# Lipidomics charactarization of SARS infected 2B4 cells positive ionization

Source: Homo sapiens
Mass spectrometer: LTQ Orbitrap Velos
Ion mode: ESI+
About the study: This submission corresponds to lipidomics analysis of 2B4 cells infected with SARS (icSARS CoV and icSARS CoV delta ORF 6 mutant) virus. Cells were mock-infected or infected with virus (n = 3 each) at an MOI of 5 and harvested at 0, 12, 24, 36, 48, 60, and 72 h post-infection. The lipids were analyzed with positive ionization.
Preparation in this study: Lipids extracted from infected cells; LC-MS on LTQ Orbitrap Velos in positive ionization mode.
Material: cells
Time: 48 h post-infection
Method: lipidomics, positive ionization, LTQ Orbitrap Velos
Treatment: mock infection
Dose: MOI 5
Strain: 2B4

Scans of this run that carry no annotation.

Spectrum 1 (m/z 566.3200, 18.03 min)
• 152.946|1175
• 209.056|864
• 285.036|925
• 291.171|613
• 328.288|624
• 335.187|581
• 422.168|748
• 423.148|9999
• 428.411|1382
• 549.309|3064

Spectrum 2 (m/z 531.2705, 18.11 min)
• 119.059|1296
• 133.043|1182
• 235.129|2475
• 243.070|1163
• 307.091|2622
• 373.163|876
• 387.207|2734
• 389.315|9999
• 390.281|8339
• 397.189|1828
• 411.168|3457
• 512.348|1147
• 513.356|4624
• 514.350|1427

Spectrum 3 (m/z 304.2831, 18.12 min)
• 91.054|213
• 118.086|104
• 122.081|1195
• 212.236|427
• 256.262|1313
• 258.229|74
• 286.272|132
• 304.280|9999

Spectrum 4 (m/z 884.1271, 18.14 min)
• 339.949|1365
• 510.072|9999
• 528.051|870
• 866.984|1027

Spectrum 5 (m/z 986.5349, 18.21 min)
• 327.223|496
• 741.544|676
• 759.409|1232
• 819.496|1022
• 857.526|417
• 927.488|578
• 951.503|1680
• 968.686|561
• 969.546|9999

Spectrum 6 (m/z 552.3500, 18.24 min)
• 163.958|489
• 184.033|9086
• 185.019|3884
• 186.014|2464
• 411.264|789
• 429.270|473
• 509.268|9999
• 534.270|970

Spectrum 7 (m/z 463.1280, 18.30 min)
• 113.868|1637
• 132.134|1797
• 134.091|1650
• 136.129|1735
• 140.994|2215
• 194.174|1817
• 197.019|4062
• 315.224|4840
• 329.244|3733
• 351.205|9136
• 353.201|8034
• 389.180|9999
• 417.332|4223
• 435.322|5797

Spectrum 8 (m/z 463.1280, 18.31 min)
• 197.003|4160
• 381.167|815
• 389.176|9999
• 405.338|836
• 407.185|6337
• 417.342|2505
• 419.359|1042
• 420.309|2274
• 425.229|1027
• 427.328|2169
• 431.360|2617
• 435.296|3278
• 445.315|8227
• 446.239|1578

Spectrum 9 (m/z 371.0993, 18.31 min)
• 91.057|502
• 285.008|4028
• 287.163|2917
• 315.157|9999
• 355.068|1537

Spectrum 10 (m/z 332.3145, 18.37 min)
• 118.117|446
• 122.066|6146
• 136.043|699
• 240.272|427
• 270.309|522
• 271.244|960
• 284.274|9999
• 296.201|465
• 314.277|6497

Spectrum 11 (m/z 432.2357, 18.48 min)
• 98.983|9999
• 120.966|2496
• 162.183|3308
• 270.276|6716
• 278.735|2930
• 292.029|2811
• 326.813|3265
• 353.812|3325
• 356.971|2839

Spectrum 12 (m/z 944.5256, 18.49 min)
• 485.310|2031
• 549.356|4926
• 581.293|1451
• 602.311|1598
• 637.072|1549
• 684.422|2146
• 703.385|4934
• 763.540|1705
• 793.573|3623
• 833.550|4851
• 909.549|3315
• 926.042|2241
• 926.812|9999
• 927.684|9535

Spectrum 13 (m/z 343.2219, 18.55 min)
• 231.076|663
• 240.182|6802
• 242.890|615
• 268.895|936
• 287.116|4649
• 297.199|1099
• 301.211|733
• 307.197|1764
• 311.178|640
• 312.975|692
• 315.172|6658
• 325.206|9999
• 326.198|726
• 326.926|1174

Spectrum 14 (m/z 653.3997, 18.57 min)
• 184.084|1936
• 259.140|1922
• 335.049|2636
• 377.272|1522
• 391.145|4311
• 468.436|1083
• 493.410|1173
• 530.472|1470
• 597.319|7192
• 623.355|1561
• 634.750|1900
• 635.440|9999
• 636.513|7597
• 645.118|4743

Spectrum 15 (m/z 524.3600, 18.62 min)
• 183.997|5200
• 184.982|876
• 185.984|429
• 339.339|586
• 380.096|617
• 381.096|616
• 463.177|690
• 481.270|964
• 505.339|4917
• 506.322|9999
• 507.271|1998
• 515.691|564

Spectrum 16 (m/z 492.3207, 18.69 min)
• 403.203|489
• 419.254|1310
• 435.204|538
• 436.214|3015
• 457.254|482
• 474.257|1784
• 475.288|9999
• 476.100|439
• 483.694|516

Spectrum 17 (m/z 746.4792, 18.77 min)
• 183.998|4714
• 227.128|579
• 561.312|961
• 599.302|5000
• 605.569|5224
• 617.327|9999
• 655.395|5663
• 673.331|4323
• 711.431|6235
• 728.305|1797
• 729.499|5136
• 730.841|452
• 746.488|799

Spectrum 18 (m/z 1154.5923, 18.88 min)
• 107.048|838
• 135.080|9999
• 153.005|458
• 173.095|1122
• 191.105|2054
• 252.850|466
• 285.279|500
• 303.966|469
• 325.179|2091
• 325.351|493
• 329.324|454
• 419.217|1715
• 457.243|526
• 779.382|577

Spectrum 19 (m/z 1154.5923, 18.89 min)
• 325.191|871
• 419.174|1904
• 609.284|1146
• 703.358|2234
• 741.360|1511
• 759.391|2464
• 853.389|1434
• 893.487|861
• 987.468|3200
• 1003.474|1763
• 1025.490|2462
• 1043.533|5053
• 1119.549|4148
• 1137.551|9999

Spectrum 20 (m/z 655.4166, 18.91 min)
• 184.024|828
• 255.114|494
• 259.126|1400
• 298.289|848
• 581.347|1061
• 599.353|3628
• 625.593|402
• 637.509|9999
• 638.485|725

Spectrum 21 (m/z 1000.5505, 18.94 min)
• 265.207|543
• 457.349|878
• 475.251|2121
• 549.306|9999
• 569.336|1456
• 741.380|6869
• 759.410|6049
• 793.383|1600
• 833.482|5341
• 964.943|559
• 965.619|3508
• 982.730|746
• 983.702|546

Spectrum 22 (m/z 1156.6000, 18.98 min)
• 419.263|908
• 704.564|1400
• 705.468|1238
• 743.437|871
• 761.372|1158
• 835.486|819
• 854.612|844
• 988.466|860
• 989.628|1675
• 1005.572|914
• 1027.700|1462
• 1045.482|6894
• 1121.564|4336
• 1139.517|9999

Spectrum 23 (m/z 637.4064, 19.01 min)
• 203.068|922
• 259.122|9999
• 581.353|1709

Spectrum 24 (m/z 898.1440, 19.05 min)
• 121.100|1463
• 139.111|1387
• 340.003|9999
• 542.122|402

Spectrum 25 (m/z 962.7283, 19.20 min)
• 231.093|1836
• 289.096|1175
• 291.179|587
• 347.285|911
• 349.343|402
• 405.284|438
• 407.340|439
• 579.498|427
• 599.477|679
• 678.152|426
• 880.595|461
• 927.627|420
• 944.630|2284
• 945.765|9999

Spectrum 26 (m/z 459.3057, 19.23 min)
• 264.116|673
• 290.057|3005
• 308.208|559
• 311.159|2964
• 325.179|3571
• 339.191|2408
• 353.210|966
• 366.243|3293
• 383.254|9999
• 396.263|6786
• 403.185|6440
• 413.302|934
• 441.278|2132
• 442.305|6401

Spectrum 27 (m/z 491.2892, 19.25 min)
• 183.052|971
• 193.116|1655
• 221.093|3728
• 239.115|2514
• 417.212|2344
• 435.217|9999
• 447.309|1452
• 455.277|1770
• 473.240|6860

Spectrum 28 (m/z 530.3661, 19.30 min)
• 255.099|1227
• 313.195|1781
• 389.250|4548
• 459.268|1717
• 487.233|560
• 512.500|918
• 513.339|9999

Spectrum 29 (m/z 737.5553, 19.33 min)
• 263.271|2608
• 453.200|1208
• 544.228|1314
• 590.388|1184
• 618.302|1729
• 639.451|1267
• 646.360|1354
• 664.421|1789
• 677.407|1845
• 681.375|1801
• 702.383|1251
• 719.495|9165
• 720.436|9999
• 728.669|1638

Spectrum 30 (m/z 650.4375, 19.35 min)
• 184.000|9999
• 307.206|1330
• 632.501|548
• 633.429|4170

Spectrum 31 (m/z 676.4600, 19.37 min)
• 119.085|3686
• 120.088|1037
• 133.064|462
• 184.072|9999

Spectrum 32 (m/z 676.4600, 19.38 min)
• 183.996|2272
• 545.261|950
• 546.278|5366
• 547.289|5605
• 563.278|523
• 564.261|1531
• 585.361|1483
• 601.519|531
• 602.471|4672
• 603.378|9999
• 641.428|2939
• 658.524|1637
• 659.417|8715

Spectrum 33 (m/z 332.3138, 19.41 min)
• 74.042|573
• 122.011|8242
• 240.243|484
• 270.256|688
• 284.265|9999
• 296.250|424
• 313.263|523
• 314.266|6929
• 315.291|444

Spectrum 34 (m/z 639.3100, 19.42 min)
• 219.173|7685
• 337.022|663
• 393.084|799
• 394.088|1210
• 395.090|782
• 470.119|607
• 525.178|737
• 526.182|3457
• 527.184|4882
• 527.298|1542
• 582.244|4631
• 583.247|9999
• 583.360|2434
• 639.313|854

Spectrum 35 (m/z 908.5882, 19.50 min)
• 272.288|4934
• 559.544|2090
• 648.630|6839
• 650.714|1214
• 723.550|1979
• 767.736|1416
• 806.578|1748
• 821.503|1542
• 823.821|1093
• 848.740|1220
• 862.500|1484
• 873.625|7606
• 890.652|9079
• 891.631|9999

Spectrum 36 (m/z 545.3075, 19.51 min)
• 323.187|541
• 433.183|543
• 471.287|880
• 485.340|1149
• 489.243|4231
• 510.514|435
• 517.357|430
• 527.320|9999
• 528.361|9516
• 529.077|515

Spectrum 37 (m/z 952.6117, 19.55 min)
• 752.647|903
• 831.599|1520
• 867.620|1737
• 878.398|828
• 882.481|1239
• 889.456|822
• 896.668|3005
• 899.478|1210
• 907.500|989
• 908.470|1983
• 916.700|1461
• 917.682|2800
• 934.602|8597
• 935.621|9999

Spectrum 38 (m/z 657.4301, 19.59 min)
• 299.299|423
• 601.345|1124
• 637.316|712
• 638.465|704
• 639.475|2981
• 640.312|9999
• 657.425|854

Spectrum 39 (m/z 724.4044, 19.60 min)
• 361.208|3684
• 364.303|9999
• 583.546|525
• 600.654|627
• 626.599|510
• 637.359|520
• 664.558|707
• 668.459|765
• 675.478|638
• 681.430|602
• 689.533|1056
• 694.229|2202
• 706.508|5273
• 707.467|9272

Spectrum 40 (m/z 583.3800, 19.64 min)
• 163.111|768
• 219.173|9999
• 337.022|467
• 338.025|604
• 339.027|528
• 394.088|655
• 395.089|784
• 470.119|432
• 471.120|695
• 526.181|761
• 527.184|3386
• 527.298|1300

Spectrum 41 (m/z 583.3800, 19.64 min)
• 219.152|9999
• 526.207|1026
• 527.229|6254

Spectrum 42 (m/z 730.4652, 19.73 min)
• 183.012|546
• 201.051|615
• 255.122|4333
• 313.201|6611
• 401.191|1104
• 455.239|6596
• 513.323|9999
• 583.289|419
• 641.328|781
• 659.369|886
• 713.332|2893

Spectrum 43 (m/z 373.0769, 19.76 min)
• 221.150|2275
• 233.150|1052
• 303.228|6235
• 317.172|474
• 327.227|9999

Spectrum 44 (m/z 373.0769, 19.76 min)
• 303.171|2311
• 317.123|1014
• 327.183|9999
• 327.834|700
• 354.223|664
• 355.221|2167
• 356.116|516
• 357.065|763

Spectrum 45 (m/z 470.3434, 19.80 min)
• 270.208|4650
• 288.150|987
• 316.253|617
• 384.078|478
• 414.075|1774
• 452.306|9999
• 453.278|945

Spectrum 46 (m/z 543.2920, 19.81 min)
• 195.077|1599
• 196.084|1511
• 221.072|2899
• 281.137|2067
• 282.135|3479
• 283.124|3301
• 358.201|2556
• 359.200|8383
• 360.198|9999
• 361.229|1437
• 365.171|3895
• 381.147|1917
• 487.232|7545
• 525.349|2322

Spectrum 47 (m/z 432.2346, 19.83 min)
• 164.995|1471
• 289.085|6614
• 316.298|5239
• 320.884|1372
• 349.195|4272
• 350.279|1709
• 361.228|2408
• 362.167|1051
• 376.210|1668
• 403.309|1378
• 413.446|1188
• 414.344|4805
• 415.215|9999
• 423.781|8339

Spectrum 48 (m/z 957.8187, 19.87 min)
• 309.224|1651
• 310.308|563
• 316.238|7846
• 697.640|5180
• 698.612|1598
• 699.533|452
• 715.553|637
• 897.635|454
• 913.478|507
• 921.901|485
• 922.657|950
• 939.595|3215
• 940.549|9999
• 941.340|849

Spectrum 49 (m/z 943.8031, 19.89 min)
• 316.296|9999
• 572.577|657
• 683.562|5605
• 684.650|696
• 807.472|778
• 844.494|654
• 883.793|689
• 890.711|737
• 899.656|707
• 907.599|620
• 908.700|1551
• 913.519|1212
• 925.588|3115
• 926.664|4152

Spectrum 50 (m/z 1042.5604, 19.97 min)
• 289.143|1678
• 493.253|5141
• 573.335|1600
• 777.412|9999
• 857.480|3335
• 927.506|586
• 1025.562|1178

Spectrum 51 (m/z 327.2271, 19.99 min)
• 133.022|1472
• 135.012|948
• 211.153|962
• 245.114|1001
• 250.925|2560
• 253.151|1115
• 271.123|7829
• 281.238|1597
• 283.149|1209
• 285.237|1556
• 299.259|2800
• 308.297|1111
• 309.181|9999
• 310.199|910

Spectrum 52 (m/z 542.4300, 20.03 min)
• 149.075|545
• 195.074|5480
• 196.078|3997
• 197.097|670
• 281.132|8527
• 282.141|9999
• 283.126|2454
• 358.198|3905
• 359.207|6480
• 360.210|2291
• 493.411|646
• 523.443|665
• 524.391|660
• 525.373|493

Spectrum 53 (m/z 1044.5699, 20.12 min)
• 289.280|2103
• 290.152|1194
• 493.229|2597
• 494.254|3930
• 495.258|2737
• 574.423|1255
• 575.250|1330
• 777.375|1648
• 778.509|7406
• 779.428|9999
• 858.590|1692
• 859.521|4443
• 1026.680|2345
• 1027.551|3689

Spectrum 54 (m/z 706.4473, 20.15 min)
• 184.004|8739
• 185.001|507
• 521.269|1481
• 559.320|1516
• 565.458|939
• 577.238|9999
• 615.325|877
• 633.275|2356
• 650.456|687
• 660.448|478
• 670.280|484
• 671.262|1429
• 688.464|4895
• 689.488|4553

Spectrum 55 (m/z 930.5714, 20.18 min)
• 201.039|617
• 255.111|3449
• 313.199|5620
• 401.204|2164
• 455.248|5561
• 513.349|8959
• 529.351|473
• 601.330|1556
• 655.378|6562
• 713.459|9999
• 729.391|806
• 783.401|445
• 841.495|1791
• 913.541|920

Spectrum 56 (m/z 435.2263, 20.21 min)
• 305.092|433
• 323.101|1761
• 361.157|2455
• 379.157|9999
• 417.230|1379

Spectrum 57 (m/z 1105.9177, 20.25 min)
• 650.735|1116
• 757.458|1284
• 810.455|1592
• 959.592|1167
• 968.544|1440
• 976.480|1651
• 1011.441|1621
• 1050.699|1318
• 1059.564|3139
• 1060.671|1988
• 1070.518|2627
• 1087.747|6450
• 1088.560|9999
• 1089.469|4592

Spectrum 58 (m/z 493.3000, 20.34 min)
• 183.998|3254
• 324.164|420
• 380.135|428
• 381.141|485
• 436.214|3305
• 437.202|9999
• 475.284|508
• 476.301|588

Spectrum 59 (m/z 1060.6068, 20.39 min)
• 251.108|790
• 535.391|3183
• 549.275|3371
• 609.317|540
• 777.483|691
• 819.431|9760
• 833.494|9999
• 1042.700|834
• 1043.614|2883

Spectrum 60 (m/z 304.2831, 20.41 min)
• 91.054|160
• 118.086|128
• 122.081|1250
• 136.075|418
• 212.236|385
• 256.262|1307
• 286.273|166
• 304.281|9999

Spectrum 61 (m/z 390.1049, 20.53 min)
• 315.185|555
• 333.192|889
• 334.161|649
• 336.293|9999
• 354.290|2942
• 371.274|884
• 372.261|3288
• 373.183|559

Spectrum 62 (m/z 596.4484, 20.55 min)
• 237.061|538
• 281.099|1969
• 337.168|9999
• 338.183|500
• 414.227|2824
• 578.373|873
• 596.456|2455

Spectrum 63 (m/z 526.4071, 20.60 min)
• 183.990|1000
• 211.032|9999
• 211.976|789
• 267.085|4987
• 268.174|434
• 326.155|780
• 344.152|5459
• 385.244|1883
• 470.220|467
• 478.398|1466
• 482.368|1760
• 507.359|995
• 508.347|3631
• 509.367|1628

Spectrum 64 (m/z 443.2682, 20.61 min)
• 288.262|727
• 387.184|9999
• 388.179|1378
• 425.279|2715
• 426.232|534

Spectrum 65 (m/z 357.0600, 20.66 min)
• 91.057|1686
• 268.994|463
• 270.974|768
• 285.008|2956
• 286.008|3117
• 287.005|9999
• 296.293|1114

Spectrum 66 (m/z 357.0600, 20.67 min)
• 227.078|607
• 266.992|2866
• 267.992|2507
• 268.979|9999
• 287.118|1153
• 296.293|7094
• 300.263|560
• 301.152|2905
• 321.365|851
• 329.302|591
• 338.278|1045
• 339.247|5224
• 340.386|1110
• 341.079|2046

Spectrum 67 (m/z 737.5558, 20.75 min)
• 263.264|1477
• 309.243|869
• 310.319|787
• 552.443|1104
• 607.308|849
• 639.670|1279
• 646.292|898
• 681.240|955
• 701.336|1106
• 702.520|932
• 719.417|4650
• 720.448|9999
• 726.214|1214
• 737.552|3806

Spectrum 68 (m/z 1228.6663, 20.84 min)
• 419.183|1268
• 549.408|3657
• 569.419|726
• 609.429|489
• 703.430|3623
• 833.551|8730
• 853.532|1222
• 987.499|8285
• 1025.515|463
• 1117.712|9999
• 1141.740|475
• 1193.694|477
• 1210.728|594
• 1211.974|1034

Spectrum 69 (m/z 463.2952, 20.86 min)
• 389.253|6508
• 407.252|9999
• 445.291|5517

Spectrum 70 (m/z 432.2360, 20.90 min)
• 270.298|694
• 279.115|1250
• 303.184|2160
• 316.349|698
• 320.654|1523
• 322.876|915
• 343.984|803
• 361.183|2137
• 362.254|839
• 375.193|6118
• 376.203|9999
• 413.327|740
• 414.260|4138
• 415.206|8695

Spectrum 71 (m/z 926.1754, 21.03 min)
• 339.956|887
• 552.100|9999
• 570.117|1137
• 665.545|507
• 909.059|1094

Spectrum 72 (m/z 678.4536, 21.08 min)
• 177.000|9999
• 183.998|2468
• 291.168|685
• 335.246|475
• 618.482|566
• 660.460|1039
• 661.418|9267

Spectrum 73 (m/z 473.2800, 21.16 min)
• 311.112|2605
• 323.096|564
• 389.186|9999
• 399.161|751
• 417.187|2323
• 455.226|2246

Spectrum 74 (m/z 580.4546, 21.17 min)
• 265.103|572
• 321.163|9999
• 321.845|588
• 562.425|437
• 571.566|1053

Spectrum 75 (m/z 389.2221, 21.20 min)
• 129.007|1622
• 270.281|1041
• 298.272|2608
• 299.316|773
• 314.062|484
• 315.190|2506
• 332.279|5986
• 333.172|9999
• 334.202|864
• 343.298|536
• 353.272|744
• 370.361|1379
• 371.234|5246
• 372.262|928

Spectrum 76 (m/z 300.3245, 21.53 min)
• 244.146|3501
• 282.242|9999

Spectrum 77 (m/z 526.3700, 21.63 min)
• 104.107|4050
• 105.110|1105
• 184.072|9999
• 185.076|3051
• 186.077|1357
• 211.095|3054
• 270.278|1931
• 271.281|1854

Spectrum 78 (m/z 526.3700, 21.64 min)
• 183.991|2232
• 184.999|750
• 507.365|9999
• 508.331|4406

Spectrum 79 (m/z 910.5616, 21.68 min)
• 283.085|1256
• 509.238|1477
• 628.671|572
• 649.651|757
• 650.555|6586
• 725.443|4692
• 763.488|1870
• 780.756|583
• 781.453|9999
• 819.563|3569
• 837.487|5410
• 875.588|2346
• 892.762|1866
• 893.854|703

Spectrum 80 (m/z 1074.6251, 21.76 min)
• 255.099|400
• 265.201|757
• 313.285|492
• 455.257|431
• 549.382|2527
• 833.467|9999
• 837.254|727
• 866.043|926
• 937.160|871
• 966.037|1090
• 1056.685|405
• 1057.599|922
• 1074.628|579

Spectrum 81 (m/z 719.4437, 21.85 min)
• 176.119|4484
• 184.073|2470
• 219.173|2119
• 232.181|903
• 267.121|1339
• 323.184|656
• 340.186|3171
• 368.168|914
• 414.165|654
• 432.175|3029
• 470.227|2026
• 488.238|9999
• 526.289|1481
• 544.300|2790

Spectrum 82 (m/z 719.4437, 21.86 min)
• 478.125|549
• 488.196|1859
• 516.200|1130
• 534.183|1947
• 544.286|9999
• 590.152|499
• 600.338|1900
• 656.411|969

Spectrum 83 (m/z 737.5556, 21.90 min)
• 177.069|856
• 184.013|1032
• 227.256|1552
• 263.210|3141
• 552.601|1092
• 603.497|862
• 639.512|1520
• 691.504|898
• 701.555|991
• 702.578|1089
• 707.329|1987
• 719.468|9999
• 720.468|8650
• 728.641|1313

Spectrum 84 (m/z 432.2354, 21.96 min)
• 147.025|4185
• 171.102|3204
• 172.085|2085
• 273.198|9999
• 315.191|2023
• 320.961|1381
• 329.243|1388
• 361.225|3517
• 369.238|1888
• 376.222|2408
• 385.286|1956
• 413.351|1290
• 414.260|5162
• 415.199|9089

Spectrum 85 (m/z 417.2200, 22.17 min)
• 129.031|2815
• 297.099|787
• 304.983|454
• 311.109|797
• 323.101|426
• 347.109|709
• 361.138|9999
• 375.138|627
• 389.187|7763
• 399.232|2262
• 408.418|685

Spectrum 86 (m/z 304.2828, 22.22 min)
• 91.054|854
• 118.086|239
• 122.081|1802
• 212.236|938
• 256.262|2727
• 286.272|280
• 304.280|9999

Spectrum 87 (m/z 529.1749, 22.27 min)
• 155.032|712
• 329.124|485
• 332.246|542
• 339.906|1100
• 387.240|1057
• 388.260|829
• 455.364|1827
• 456.359|592
• 472.332|411
• 473.245|9330
• 510.332|1055
• 511.527|4577
• 512.142|9999

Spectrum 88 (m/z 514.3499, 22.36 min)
• 133.085|548
• 227.126|686
• 270.205|1747
• 270.278|9999
• 271.281|2120
• 288.287|1323
• 329.138|400
• 385.199|714
• 399.320|1291
• 400.323|534
• 443.347|1383
• 444.349|673
• 495.447|600

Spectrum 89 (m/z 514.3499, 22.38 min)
• 270.223|3415
• 271.320|837
• 288.243|950
• 385.161|608
• 399.290|690
• 441.238|9999
• 443.329|1002
• 458.245|935
• 469.294|429
• 495.439|652
• 496.422|2204
• 497.289|3989
• 505.510|2878

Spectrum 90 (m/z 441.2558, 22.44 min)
• 329.129|1135
• 385.192|9999
• 441.260|1316

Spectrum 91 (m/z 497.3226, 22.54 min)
• 184.092|1153
• 367.231|583
• 381.200|939
• 385.244|406
• 441.224|9999
• 442.205|1383
• 451.332|1153
• 453.339|471
• 461.282|550
• 478.352|627
• 479.326|8178
• 480.332|1623
